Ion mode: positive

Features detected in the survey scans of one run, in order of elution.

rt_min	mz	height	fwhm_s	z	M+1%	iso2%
0.94	901.196	2.1e1	3	-	-	-
0.95	271.086	4.6e1	3	-	-	-
0.95	189.041	3.4e1	4	-	-	-
0.95	157.017	2.2e1	3	-	-	-
0.95	1191.435	1.7e1	2	-	-	-
0.95	1044.384	1.6e1	2	-	-	-
0.95	133.058	1.3e1	3	-	-	-
0.96	152.060	3.8e1	2	-	-	-
0.96	136.065	3.1e1	3	-	-	-
0.96	776.128	1.7e1	5	-	-	-
0.96	129.019	1.1e1	7	-	-	-
0.96	275.997	4.5e1	5	-	-	-
0.96	673.171	2.9e1	4	-	-	-
0.96	797.124	1.4e1	3	-	-	-
0.96	305.133	1.4e1	6	-	-	-
0.98	101.027	6.1e0	5	-	-	-
1.00	531.070	3.2e1	4	-	-	-
1.01	460.204	4.2e1	4	-	-	-
1.01	495.018	4.2e1	6	-	-	-
1.01	130.090	2.0e1	4	-	-	-
1.01	275.993	3.8e1	6	-	-	-
1.01	163.059	1.1e1	3	-	-	-
1.02	138.062	1.7e1	3	-	-	-
1.02	113.965	1.7e1	5	-	-	-
1.02	175.120	6.1e0	6	-	-	-
1.03	157.018	2.6e1	3	-	-	-
1.03	189.044	2.5e1	9	-	-	-
1.03	102.096	1.8e1	12	-	-	-
1.03	593.009	8.1e0	3	-	-	-
1.04	130.049	2.3e1	4	-	-	-
1.04	128.951	1.1e1	2	-	-	-
1.04	349.983	1.1e1	5	-	-	-
1.05	205.957	2.2e1	4	-	-	-
1.05	393.998	1.6e1	4	-	-	-
1.05	146.098	6.1e0	5	-	-	-
1.06	247.046	4.5e1	5	-	-	-
1.07	130.053	2.0e1	4	-	-	-
1.07	185.949	8.1e0	4	-	-	-
1.08	229.979	1.8e1	4	-	-	-
1.08	152.063	6.1e0	6	-	-	-
1.08	119.094	6.1e0	6	-	-	-
1.09	130.091	1.0e1	3	-	-	-
1.09	149.052	7.1e0	4	-	-	-
1.09	131.036	5.5e0	4	-	-	-
1.10	187.950	6.1e0	5	-	-	-
1.11	177.959	1.1e1	5	-	-	-
1.11	161.048	8.1e0	4	-	-	-
1.11	102.052	6.9e0	6	-	-	-
1.11	301.990	5.6e0	4	-	-	-
1.12	205.953	2.5e1	6	-	-	-
1.12	130.974	1.6e1	4	-	-	-
1.14	113.963	2.1e1	3	-	-	-
1.15	129.024	1.0e1	8	-	-	-
1.16	276.127	2.1e1	8	-	-	-
1.16	145.964	7.9e0	3	-	-	-
1.17	325.051	3.0e1	4	-	-	-
1.17	185.010	1.8e1	5	-	-	-
1.18	189.041	2.0e1	10	-	-	-
1.18	382.082	1.3e1	3	-	-	-
1.18	114.074	7.1e0	5	-	-	-
1.18	406.996	6.1e0	4	-	-	-
1.20	115.042	1.5e1	4	-	-	-
1.21	135.948	5.1e0	4	-	-	-
1.22	128.954	1.4e1	5	-	-	-
1.22	127.038	1.1e1	11	-	-	-
1.23	104.111	3.3e1	7	-	-	-
1.23	277.108	2.2e1	5	-	-	-
1.23	130.970	1.8e1	7	-	-	-
1.23	174.080	8.1e0	4	-	-	-
1.23	213.984	5.1e0	2	-	-	-
1.26	276.002	1.1e1	5	-	-	-
1.27	365.110	1.4e1	2	-	-	-
1.27	135.951	6.1e0	2	-	-	-
1.28	119.088	1.1e1	5	-	-	-
1.29	169.995	1.2e1	3	-	-	-
1.29	244.997	1.2e1	2	-	-	-
1.29	217.952	7.1e0	4	-	-	-
1.29	136.066	2.4e1	5	-	-	-
1.29	129.024	1.0e1	5	-	-	-
1.29	235.016	5.1e0	3	-	-	-
1.30	115.042	1.9e1	4	-	-	-
1.30	111.971	5.1e0	4	-	-	-
1.31	114.972	6.6e0	12	-	-	-
1.32	130.967	1.5e1	4	-	-	-
1.32	143.963	1.0e1	2	-	-	-
1.33	114.077	8.1e0	6	-	-	-
1.34	155.011	1.8e1	7	-	-	-
1.35	113.025	1.6e1	3	-	-	-
1.35	157.013	1.3e1	5	-	-	-
1.35	257.941	9.1e0	3	-	-	-
1.35	117.933	6.1e0	3	-	-	-
1.35	247.062	5.1e0	5	-	-	-
1.36	104.108	2.5e1	11	-	-	-
1.36	157.019	1.6e1	6	-	-	-
1.37	322.085	1.9e1	5	-	-	-
1.37	141.014	8.4e0	4	-	-	-
1.38	201.011	6.3e0	4	-	-	-
1.40	203.057	7.1e0	7	-	-	-
1.40	111.988	5.1e0	4	-	-	-
1.40	158.965	2.6e1	5	-	-	-
1.40	115.970	6.1e0	5	-	-	-
1.41	277.038	2.5e1	4	-	-	-
1.41	123.054	6.1e0	4	-	-	-
1.42	245.001	1.4e1	5	-	-	-
1.43	322.585	9.1e0	4	-	-	-
1.43	117.937	8.4e0	6	-	-	-
1.44	320.155	8.9e0	6	-	-	-
1.45	104.054	9.1e0	2	-	-	-
1.45	104.112	1.3e1	6	-	-	-
1.46	158.960	2.0e1	6	-	-	-
1.48	141.018	4.1e1	3	-	-	-
1.48	673.192	1.7e1	4	-	-	-
1.49	147.036	4.5e1	3	-	-	-
1.49	201.960	2.9e1	6	-	-	-
1.49	263.961	2.7e1	5	-	-	-
1.49	406.151	2.6e1	5	-	-	-
1.49	130.053	2.1e1	5	-	-	-
1.49	114.076	8.1e0	4	-	-	-
1.50	230.998	3.3e1	5	-	-	-
1.51	453.000	1.5e1	3	-	-	-
1.51	102.094	1.4e1	10	-	-	-
1.53	107.070	6.6e0	4	-	-	-
1.53	145.931	6.1e0	5	-	-	-
1.54	201.003	5.3e0	4	-	-	-
1.55	113.966	3.5e1	15	-	-	-
1.56	128.959	1.5e1	4	-	-	-
1.56	148.063	9.1e0	3	-	-	-
1.57	182.992	5.1e0	5	-	-	-
1.58	130.052	2.8e1	3	-	-	-
1.59	170.085	2.1e1	4	-	-	-
1.60	155.004	2.1e1	6	-	-	-
1.60	128.952	1.8e1	5	-	-	-
1.61	644.172	5.1e0	5	-	-	-
1.62	228.967	1.3e1	4	-	-	-
1.62	118.942	5.6e0	5	-	-	-
1.63	117.939	6.0e0	9	-	-	-
1.63	122.066	5.1e0	4	-	-	-
1.64	292.143	7.1e0	4	-	-	-
1.66	142.966	9.0e0	4	-	-	-
1.66	524.209	7.1e0	3	-	-	-
1.67	166.063	3.7e1	5	-	-	-
1.67	158.964	3.2e1	7	-	-	-
1.67	102.096	1.3e1	6	-	-	-
1.67	104.106	1.1e1	5	-	-	-
1.67	101.964	7.1e0	3	-	-	-
1.67	349.072	5.2e0	3	-	-	-
1.68	114.076	5.1e0	3	-	-	-
1.69	158.964	3.2e1	7	-	-	-
1.70	158.967	3.4e1	15	-	-	-
1.70	643.176	2.9e1	7	-	-	-
1.70	139.968	7.1e0	3	-	-	-
1.70	278.575	6.1e0	6	-	-	-
1.72	322.588	2.5e1	6	-	-	-
1.72	182.967	5.1e0	5	-	-	-
1.73	130.965	2.0e1	5	-	-	-
1.73	155.008	2.0e1	4	-	-	-
1.73	145.935	1.1e1	7	-	-	-
1.74	190.079	8.1e0	3	-	-	-
1.76	117.934	1.1e1	5	-	-	-
1.77	130.050	2.2e1	6	-	-	-
1.77	128.957	2.1e1	8	-	-	-
1.77	186.960	1.2e1	6	-	-	-
1.79	114.078	7.1e0	3	-	-	-
1.79	128.033	5.1e0	5	-	-	-
1.81	102.091	1.7e1	3	-	-	-
1.81	145.959	8.9e0	6	-	-	-
1.82	330.062	3.6e1	2	-	-	-
1.82	107.068	6.1e0	8	-	-	-
1.83	115.042	9.1e0	5	-	-	-
1.84	169.018	7.1e0	4	-	-	-
1.87	130.053	4.3e1	4	-	-	-
1.87	229.160	4.2e1	5	-	-	-
1.87	666.072	3.7e1	3	-	-	-
1.87	119.051	3.5e1	4	-	-	-
1.87	361.009	2.3e1	3	-	-	-
1.87	299.073	1.1e1	4	-	-	-
1.87	269.564	9.1e0	4	-	-	-
1.87	171.991	8.1e0	3	-	-	-
1.88	269.164	2.9e1	4	1	14	-
1.88	218.959	1.1e1	3	-	-	-
1.88	350.038	9.1e0	4	-	-	-
1.88	213.126	9.1e0	5	-	-	-
1.88	362.002	6.3e0	3	-	-	-
1.89	289.976	3.8e1	3	-	-	-
1.89	113.967	3.4e1	10	-	-	-
1.89	219.137	2.5e1	3	-	-	-
1.89	114.077	7.1e0	7	-	-	-
1.90	316.091	1.2e1	3	-	-	-
1.90	232.010	9.6e0	3	-	-	-
1.93	186.960	1.2e1	5	-	-	-
1.95	112.958	6.9e0	4	-	-	-
1.97	307.089	2.2e1	6	-	-	-
1.97	271.104	8.4e0	3	-	-	-
1.98	241.155	2.4e1	4	-	-	-
1.98	102.012	5.1e0	4	-	-	-
1.99	158.968	2.8e1	5	-	-	-
2.00	142.969	7.1e0	4	-	-	-
2.00	229.153	2.2e1	9	-	-	-
2.00	102.092	2.2e1	20	-	-	-
2.01	116.075	1.5e1	4	-	-	-
